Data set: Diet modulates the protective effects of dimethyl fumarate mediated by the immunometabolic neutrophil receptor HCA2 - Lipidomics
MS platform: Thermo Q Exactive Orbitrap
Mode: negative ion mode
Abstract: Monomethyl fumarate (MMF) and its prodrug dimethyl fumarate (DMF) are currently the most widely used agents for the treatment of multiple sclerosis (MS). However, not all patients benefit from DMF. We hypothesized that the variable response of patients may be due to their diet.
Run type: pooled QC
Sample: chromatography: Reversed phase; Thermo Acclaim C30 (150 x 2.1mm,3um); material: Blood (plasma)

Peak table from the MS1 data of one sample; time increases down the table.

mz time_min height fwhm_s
2477.681 10.62 1.4e5 14
281.249 10.62 1.2e5 12
950.507 10.67 3.6e5 16
862.534 10.67 3.0e5 19
1555.127 10.67 2.9e5 12
1581.142 10.67 2.8e5 12
954.569 10.67 2.1e5 19
1018.494 10.67 1.9e5 16
934.534 10.67 1.8e5 21
1563.142 10.67 1.4e5 23
1762.098 10.67 1.1e5 12
2485.709 10.73 3.9e5 16
967.571 10.73 3.6e5 16
1794.131 10.73 3.2e5 16
2553.689 10.73 2.1e5 9
812.543 10.73 1.9e5 12
1862.125 10.73 1.9e5 33
1904.090 10.73 1.8e5 16
2622.685 10.73 1.6e5 19
1785.104 10.73 1.5e5 16
2400.754 10.78 3.9e5 16
2467.734 10.78 3.4e5 17
2441.723 10.78 3.4e5 27
844.607 10.78 3.2e5 23
2509.711 10.78 2.6e5 19
2578.704 10.78 2.5e5 20
2535.717 10.78 2.2e5 30
1758.189 10.85 1.8e5 17
949.598 10.85 1.1e5 17
1612.148 10.85 9.1e4 14
801.611 10.89 3.7e5 17
1690.202 10.89 3.6e5 14
1000.520 10.89 3.5e5 14
1654.157 10.89 3.4e5 13
2559.727 10.89 3.4e5 19
795.516 10.89 2.6e5 13
898.619 10.89 2.6e5 17
2585.735 10.89 2.3e5 16
1747.195 10.89 2.3e5 10
1068.511 10.89 2.2e5 13
